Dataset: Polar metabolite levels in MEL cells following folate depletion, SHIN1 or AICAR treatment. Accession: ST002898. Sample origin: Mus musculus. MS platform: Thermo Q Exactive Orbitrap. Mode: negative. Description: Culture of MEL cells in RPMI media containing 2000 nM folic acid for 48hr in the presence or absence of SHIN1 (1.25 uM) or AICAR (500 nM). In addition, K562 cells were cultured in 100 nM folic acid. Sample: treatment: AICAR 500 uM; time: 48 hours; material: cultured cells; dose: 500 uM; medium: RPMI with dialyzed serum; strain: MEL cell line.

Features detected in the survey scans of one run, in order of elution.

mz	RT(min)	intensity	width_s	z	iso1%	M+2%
379.032	11.05	6.4e5	18	-	-	-
74.001	11.05	4.2e5	11	-	-	-
228.984	11.05	3.7e5	11	-	-	-
152.995	11.05	3.3e5	14	-	-	-
367.987	11.05	3.0e5	11	-	-	-
307.047	11.08	6.7e5	23	-	-	-
86.001	11.08	6.1e5	16	-	-	-
71.014	11.08	5.6e5	23	-	-	-
175.024	11.08	4.2e5	18	-	-	-
407.007	11.08	2.8e5	16	-	-	-
713.505	11.08	2.0e5	14	-	-	-
135.071	11.12	1.0e6	16	-	-	-
157.012	11.12	9.7e5	43	-	-	-
135.041	11.12	6.7e5	16	-	-	-
135.018	11.12	6.5e5	16	-	-	-
417.021	11.12	4.5e5	18	-	-	-
154.998	11.12	3.1e5	34	-	-	-
207.093	11.12	2.2e5	14	-	-	-
207.025	11.16	1.1e6	16	-	-	-
534.969	11.16	1.0e6	16	-	-	-
145.014	11.16	9.0e5	43	-	-	-
374.036	11.16	8.2e5	16	-	-	-
135.048	11.16	7.2e5	11	-	-	-
279.052	11.16	5.6e5	48	-	-	-
282.019	11.16	4.6e5	14	-	-	-
105.757	11.16	3.2e5	32	-	-	-
422.998	11.20	1.0e6	23	-	-	-
189.051	11.20	3.8e5	11	-	-	-
289.115	11.20	2.6e5	11	-	-	-
516.957	11.20	1.0e5	11	1	13	-
364.082	11.23	5.5e5	14	-	-	-
310.988	11.23	5.1e5	41	-	-	-
96.977	11.23	2.1e5	27	-	-	-
278.056	11.23	2.0e5	9	-	-	-
422.790	11.23	1.5e5	14	-	-	-
103.051	11.27	3.6e5	14	-	-	-
458.999	11.27	3.3e5	16	-	-	-
306.046	11.27	3.0e5	14	-	-	-
135.019	11.27	2.5e5	9	-	-	-
306.940	11.27	2.3e5	16	-	-	-
321.027	11.27	2.3e5	14	-	-	-
507.103	11.29	2.1e5	14	1	10	-
742.069	11.31	5.2e5	11	-	-	-
113.024	11.31	5.1e5	61	-	-	-
135.041	11.31	4.6e5	16	-	-	-
337.055	11.31	4.5e5	11	-	-	-
76.970	11.31	4.5e5	193	-	-	-
426.031	11.31	4.2e5	25	-	-	-
114.019	11.31	4.1e5	20	-	-	-
88.040	11.31	3.3e5	25	-	-	-
158.009	11.31	2.9e5	14	-	-	-
421.996	11.31	2.2e5	16	-	-	-
319.043	11.31	2.2e5	14	-	-	-
309.992	11.31	1.2e5	30	-	-	-
467.044	11.35	5.3e5	11	-	-	-
115.003	11.35	4.2e5	16	-	-	-
309.506	11.35	3.0e5	11	-	-	-
549.142	11.35	2.6e5	9	-	-	-
113.035	11.35	1.9e5	14	-	-	-
197.018	11.35	1.3e5	9	-	-	-
332.062	11.35	1.1e5	16	-	-	-
241.057	11.39	1.1e6	11	1	8	-
157.025	11.39	5.2e5	11	-	-	-
350.041	11.39	4.9e5	43	-	-	-
135.072	11.39	4.6e5	27	-	-	-
84.009	11.39	2.8e5	252	-	-	-
352.041	11.39	2.5e5	39	-	-	-
135.012	11.39	2.0e5	7	-	-	-
353.050	11.39	1.9e5	9	-	-	-
135.042	11.39	1.8e5	20	-	-	-
121.040	11.39	1.7e5	55	-	-	-
248.983	11.39	1.2e5	16	-	-	-
425.080	11.42	7.6e5	14	-	-	-
603.104	11.42	6.1e5	16	1	22	-
120.025	11.42	4.5e5	11	-	-	-
589.108	11.42	4.2e5	16	-	-	-
131.035	11.42	3.7e5	23	-	-	-
395.082	11.42	3.7e5	11	-	-	-
471.076	11.42	2.6e5	14	-	-	-
747.209	11.42	2.0e5	11	-	-	-
223.047	11.42	1.8e5	23	-	-	-
380.015	11.42	1.3e5	16	-	-	-
509.136	11.42	1.1e5	9	1	8	-
559.094	11.42	8.9e4	9	-	-	-
429.087	11.46	1.3e5	9	-	-	-
230.000	11.46	1.1e5	23	-	-	-
135.018	11.50	2.0e5	7	-	-	-
206.030	11.50	1.6e5	11	-	-	-
201.003	11.50	1.2e5	16	-	-	-
142.051	11.50	8.9e4	11	-	-	-
245.993	11.54	4.4e5	11	-	-	-
368.976	11.54	3.5e5	14	-	-	-
349.054	11.54	2.2e5	18	-	-	-
280.960	11.54	1.8e5	11	-	-	-
140.980	11.54	1.6e5	9	-	-	-
238.007	11.54	1.4e5	27	-	-	-
402.011	11.54	1.3e5	14	-	-	-
372.039	11.54	1.2e5	11	-	-	-
235.046	11.54	1.2e5	16	-	-	-
111.008	11.54	1.1e5	16	-	-	-
219.031	11.54	1.1e5	11	-	-	-
400.993	11.54	9.2e4	11	-	-	-
178.982	11.54	8.3e4	9	-	-	-
263.021	11.57	8.7e5	14	-	-	-
149.009	11.57	2.4e5	14	-	-	-
744.086	11.57	2.3e5	14	-	-	-
170.009	11.57	2.2e5	16	-	-	-
262.025	11.57	1.9e5	16	-	-	-
365.034	11.57	1.8e5	23	-	-	-
146.046	11.57	1.1e5	98	-	-	-
135.047	11.57	1.1e5	11	-	-	-
689.007	11.57	8.7e4	9	-	-	-
371.538	11.61	4.1e5	14	-	-	-
356.387	11.61	3.0e5	14	3	36	-
289.067	11.61	2.3e5	9	-	-	-
96.977	11.61	1.9e5	48	-	-	-
435.082	11.61	1.8e5	14	-	-	-
667.023	11.61	1.7e5	11	-	-	-
550.097	11.61	1.3e5	18	-	-	-
239.003	11.65	4.9e5	32	-	-	-
359.073	11.65	2.6e5	14	-	-	-
185.009	11.65	2.3e5	59	-	-	-
365.016	11.65	2.0e5	18	-	-	-
306.046	11.65	9.2e4	23	-	-	-
236.041	11.69	4.5e5	28	-	-	-
452.048	11.69	3.0e5	12	-	-	-
164.056	11.69	2.6e5	48	-	-	-
465.982	11.69	1.9e5	14	-	-	-
394.031	11.69	1.3e5	14	-	-	-
179.019	11.69	1.1e5	37	-	-	-
404.027	11.69	1.1e5	12	-	-	-
643.118	11.73	4.0e5	14	1	29	-
395.027	11.73	4.0e5	16	1	13	-
168.981	11.73	3.7e5	12	-	-	-
321.054	11.73	3.2e5	16	2	25	-
306.939	11.73	2.9e5	18	-	-	-
219.014	11.73	2.0e5	12	-	-	-
288.083	11.73	1.9e5	16	-	-	-
318.083	11.73	1.7e5	37	-	-	-
330.047	11.73	1.6e5	21	-	-	-
388.965	11.73	1.2e5	14	-	-	-
407.027	11.73	1.2e5	16	-	-	-
174.988	11.73	1.2e5	12	-	-	-
551.067	11.73	1.1e5	12	-	-	-
425.038	11.77	6.9e5	9	-	-	-
374.997	11.77	5.4e5	9	-	-	-
552.064	11.77	5.0e5	14	1	20	-
378.012	11.77	4.7e5	12	-	-	-
348.057	11.77	3.3e5	16	-	-	-
144.030	11.77	2.5e5	12	-	-	-
275.052	11.77	1.9e5	14	-	-	-
377.016	11.77	1.7e5	14	-	-	-
379.063	11.77	1.5e5	12	-	-	-
174.004	11.77	1.5e5	18	-	-	-
183.004	11.77	1.3e5	16	-	-	-
128.983	11.77	1.3e5	21	-	-	-
420.022	11.77	1.0e5	9	-	-	-
221.030	11.77	8.3e4	16	-	-	-
337.041	11.80	9.0e5	14	-	-	-
205.035	11.80	6.3e5	16	-	-	-
99.009	11.80	5.3e5	83	-	-	-
267.035	11.80	4.9e5	18	1	9	-
303.999	11.80	3.9e5	12	-	-	-
312.007	11.80	3.7e5	25	-	-	-
188.020	11.80	3.6e5	18	-	-	-
390.981	11.80	3.3e5	11	-	-	-
279.035	11.80	3.2e5	14	-	-	-
297.036	11.80	2.9e5	16	-	-	-
316.031	11.80	2.8e5	18	-	-	-
187.024	11.80	2.3e5	23	-	-	-
332.062	11.80	2.0e5	16	-	-	-
123.056	11.80	1.4e5	14	-	-	-
232.924	11.80	1.3e5	21	-	-	-
126.019	11.80	1.2e5	30	-	-	-
86.025	11.80	1.1e5	18	-	-	-
102.019	11.80	9.9e4	32	-	-	-
255.233	11.80	9.5e4	247	-	-	-
125.024	11.80	9.2e4	41	-	-	-
389.985	11.80	8.7e4	11	-	-	-
141.067	11.80	8.6e4	14	-	-	-
307.011	11.84	7.6e5	11	1	9	-
78.959	11.84	3.6e5	16	-	-	-
147.030	11.84	3.4e5	74	-	-	-
306.015	11.84	1.7e5	11	-	-	-
338.966	11.84	1.6e5	16	-	-	-
426.021	11.84	1.3e5	53	-	-	-
353.053	11.84	1.1e5	14	-	-	-
380.543	11.84	1.1e5	14	-	-	-
288.072	11.84	1.1e5	14	-	-	-
333.057	11.84	1.0e5	23	-	-	-
306.027	11.84	9.2e4	11	-	-	-
233.011	11.88	9.7e5	14	1	6	-
72.993	11.88	6.1e5	11	-	-	-
162.004	11.88	4.3e5	11	-	-	-
110.970	11.88	4.0e5	16	-	-	-
88.985	11.88	2.7e5	14	-	-	-
462.082	11.88	2.6e5	21	-	-	-
200.965	11.88	2.4e5	11	-	-	-
293.955	11.88	2.4e5	11	-	-	-
269.014	11.88	2.3e5	23	-	-	-
232.014	11.88	2.2e5	14	-	-	-
301.020	11.88	1.7e5	18	-	-	-
434.038	11.88	1.6e5	16	-	-	-
334.022	11.88	1.5e5	16	-	-	-
277.000	11.88	1.2e5	14	-	-	-
100.988	11.88	1.1e5	23	-	-	-
633.128	11.92	8.5e5	16	1	29	11
132.995	11.92	4.6e5	11	-	-	-
90.992	11.92	4.5e5	14	-	-	-
221.939	11.92	3.5e5	9	-	-	-
293.533	11.92	1.8e5	14	-	-	-
204.979	11.92	1.6e5	14	-	-	-
376.894	11.92	1.6e5	11	-	-	-
272.088	11.92	1.5e5	25	-	-	-
322.971	11.92	1.4e5	11	-	-	-
338.046	11.92	1.4e5	18	-	-	-
149.954	11.92	1.3e5	9	-	-	-
616.149	11.92	1.3e5	14	-	-	-
128.968	11.92	1.3e5	14	-	-	-
363.020	11.92	1.2e5	23	-	-	-
131.998	11.92	1.1e5	9	-	-	-
202.941	11.92	1.1e5	14	-	-	-
192.961	11.92	9.1e4	14	-	-	-
649.099	11.92	8.8e4	16	-	-	-
278.015	11.92	8.6e4	14	-	-	-
150.951	11.92	8.3e4	9	-	-	-
209.976	11.96	9.0e5	16	-	-	-
588.075	11.96	5.2e5	16	1	18	-
88.985	11.96	3.6e5	11	-	-	-
88.991	11.96	3.4e5	7	-	-	-
269.942	11.96	3.4e5	16	-	-	-
138.987	11.96	2.3e5	14	-	-	-
565.051	11.96	2.3e5	11	2	47	-
304.060	11.96	2.3e5	14	-	-	-
289.949	11.96	2.2e5	21	1	27	-
152.534	11.96	2.1e5	9	-	-	-
198.954	11.96	2.1e5	337	-	-	-
611.198	11.96	2.1e5	14	-	-	-
211.971	11.96	1.8e5	16	-	-	-
608.953	11.96	1.7e5	9	-	-	-
271.938	11.96	1.7e5	16	-	-	-
144.945	11.96	1.6e5	11	-	-	-
323.966	11.96	1.4e5	9	-	-	-
289.996	11.96	1.2e5	11	-	-	-
314.946	11.96	1.1e5	14	-	-	-
333.046	11.96	1.1e5	16	-	-	-
871.134	11.96	1.0e5	9	-	-	-
203.043	11.96	9.4e4	9	-	-	-
272.935	11.96	9.0e4	16	-	-	-
230.537	11.96	8.8e4	23	-	-	-
116.035	11.96	8.5e4	46	-	-	-
417.022	11.99	1.1e6	16	1	10	-
258.975	11.99	8.7e5	16	2	26	-
287.953	11.99	5.1e5	21	-	-	-
348.916	11.99	3.1e5	18	1	15	-
290.946	11.99	1.5e5	18	-	-	-
558.037	11.99	9.1e4	11	-	-	-
103.003	12.03	1.1e6	11	-	-	-
204.015	12.03	1.0e6	14	-	-	-
261.072	12.03	3.1e5	16	-	-	-
366.927	12.03	3.1e5	21	1	17	-
454.074	12.03	1.7e5	16	-	-	-
142.014	12.03	1.6e5	30	-	-	-
160.025	12.03	1.2e5	11	-	-	-
315.046	12.03	1.1e5	18	-	-	-
275.017	12.03	9.9e4	14	-	-	-
347.920	12.03	9.7e4	14	-	-	-
500.960	12.03	9.3e4	8	-	-	-
534.934	12.03	8.5e4	14	-	-	-
504.929	12.05	4.8e5	13	1	26	15
251.961	12.07	4.5e5	14	2	28	-
402.995	12.07	4.1e5	16	1	12	-
293.051	12.07	3.0e5	23	-	-	-
247.057	12.07	2.8e5	14	-	-	-
709.115	12.07	2.1e5	11	1	28	-
90.971	12.07	2.0e5	124	-	-	-
376.052	12.07	1.9e5	21	-	-	-
306.076	12.07	1.5e5	51	-	-	-
504.944	12.07	1.2e5	12	-	-	-
349.041	12.07	9.9e4	14	-	-	-
229.046	12.07	9.5e4	14	-	-	-
408.022	12.07	9.2e4	11	-	-	-
416.014	12.07	8.9e4	16	-	-	-
303.036	12.07	8.6e4	14	-	-	-
217.035	12.11	3.2e5	16	-	-	-
289.982	12.11	2.1e5	9	-	-	-
434.025	12.11	2.1e5	9	-	-	-
138.971	12.11	1.6e5	9	-	-	-
252.914	12.11	1.5e5	12	-	-	-
130.051	12.11	1.2e5	169	-	-	-
258.025	12.11	8.5e4	14	-	-	-
347.025	12.15	8.4e5	14	1	12	-
304.982	12.15	7.9e5	12	-	-	-
246.025	12.15	7.9e5	14	1	7	-
442.017	12.15	6.1e5	16	1	13	-
288.987	12.15	2.9e5	9	-	-	-
343.993	12.15	2.9e5	9	-	-	-
118.942	12.15	2.4e5	12	-	-	-
318.046	12.15	2.4e5	16	1	17	-
98.956	12.15	2.3e5	12	-	-	-
174.937	12.15	1.9e5	12	-	-	-
216.909	12.15	1.6e5	9	-	-	-
336.050	12.19	5.7e5	9	1	20	-
314.015	12.19	3.6e5	16	1	14	-
423.022	12.19	2.1e5	9	-	-	-
295.996	12.19	1.1e5	23	-	-	-
436.956	12.19	9.0e4	9	-	-	-
191.010	12.23	3.8e5	14	-	-	-
168.990	12.23	3.6e5	16	-	-	-
85.029	12.23	3.6e5	14	-	-	-
191.027	12.23	2.5e5	9	-	-	-
407.027	12.23	1.9e5	14	-	-	-
191.007	12.23	1.6e5	12	-	-	-
259.022	12.23	1.3e5	21	-	-	-
446.038	12.23	8.4e4	9	-	-	-
360.970	12.26	3.6e5	21	-	-	-
213.001	12.26	2.0e5	14	-	-	-
212.989	12.26	1.6e5	14	-	-	-
217.016	12.26	1.4e5	14	-	-	-
230.999	12.26	1.2e5	14	-	-	-
391.032	12.26	1.2e5	16	-	-	-
361.061	12.26	9.0e4	23	-	-	-
231.014	12.30	5.6e5	21	1	9	-
371.974	12.30	5.5e5	26	-	-	-
293.997	12.30	4.7e5	28	-	-	-
191.011	12.30	4.4e5	21	-	-	-
87.009	12.30	4.3e5	49	-	-	-
450.948	12.30	3.1e5	23	1	20	8
94.993	12.30	1.3e5	53	-	-	-
264.951	12.30	9.7e4	35	-	-	-
128.035	12.34	8.1e5	23	-	-	-
96.969	12.34	6.2e5	66	-	-	-
360.057	12.34	5.6e5	23	-	-	-
251.469	12.34	3.9e5	19	2	23	-
215.019	12.34	2.9e5	23	-	-	-
205.035	12.34	1.9e5	16	-	-	-
402.011	12.34	1.6e5	19	-	-	-
171.030	12.34	9.6e4	21	-	-	-
503.945	12.36	1.3e5	15	-	-	-
503.959	12.40	1.4e5	12	1	4	-
604.070	12.42	5.5e5	14	1	22	-
248.041	12.42	3.8e5	12	1	9	-
249.025	12.42	1.8e5	12	-	-	-
94.993	12.42	1.3e5	12	-	-	-
204.051	12.42	1.2e5	12	-	-	-
301.531	12.42	1.1e5	14	2	21	-
125.035	12.42	9.5e4	175	-	-	-
462.067	12.46	3.4e5	12	1	18	-
291.035	12.46	3.2e5	28	1	11	-
368.999	12.46	2.3e5	16	-	-	-
361.041	12.46	2.2e5	21	-	-	-
376.042	12.46	1.1e5	9	-	-	-
176.527	12.46	9.2e4	12	-	-	-
337.041	12.50	1.1e6	14	1	11	3
230.529	12.50	3.6e5	12	-	-	-
191.029	12.50	2.7e5	33	-	-	-
96.977	12.50	1.8e5	12	-	-	-
100.985	12.54	4.7e5	80	-	-	-
274.020	12.54	2.5e5	16	-	-	-
247.009	12.54	1.1e5	16	-	-	-
346.041	12.54	1.1e5	44	-	-	-
270.025	12.54	1.0e5	19	-	-	-
175.024	12.57	5.3e5	21	1	9	-
127.003	12.57	4.0e5	16	-	-	-
318.083	12.57	3.2e5	21	1	13	-
85.029	12.57	2.9e5	19	-	-	-
377.047	12.57	1.5e5	16	-	-	-
230.030	12.57	1.4e5	16	-	-	-
299.052	12.57	1.4e5	16	-	-	-
124.988	12.57	1.2e5	16	-	-	-
358.041	12.57	1.1e5	40	-	-	-
346.078	12.61	4.5e5	16	1	14	-
154.965	12.61	3.0e5	16	-	-	-
197.986	12.61	2.0e5	19	-	-	-
186.041	12.61	9.5e4	28	-	-	-
135.971	12.65	8.8e4	239	-	-	-
307.030	12.69	2.1e5	16	1	12	-
331.031	12.69	1.9e5	23	-	-	-
289.020	12.73	2.5e5	16	-	-	-
317.062	12.73	1.7e5	16	-	-	-
255.025	12.73	1.3e5	14	-	-	-
339.057	12.73	1.0e5	16	-	-	-
130.998	12.73	9.1e4	63	-	-	-
331.042	12.77	4.6e5	16	1	16	-
260.041	12.77	2.3e5	21	1	14	-
461.057	12.77	1.3e5	16	-	-	-
300.036	12.88	5.0e5	19	1	13	-
272.041	12.88	2.9e5	19	1	10	-
343.042	12.88	2.0e5	16	1	16	-
326.043	12.88	1.8e5	14	-	-	-
348.024	12.88	9.1e4	14	-	-	-
337.041	12.92	1.1e6	13	1	11	4
166.054	12.92	2.2e5	380	-	-	-
96.977	12.92	1.6e5	49	-	-	-
290.051	12.96	8.8e5	15	1	10	-
259.009	12.96	4.5e5	26	1	9	-
143.035	12.96	1.7e5	24	-	-	-
262.056	12.96	9.6e4	17	-	-	-
361.005	12.96	8.5e4	18	-	-	-
128.035	13.00	6.1e5	12	-	-	-
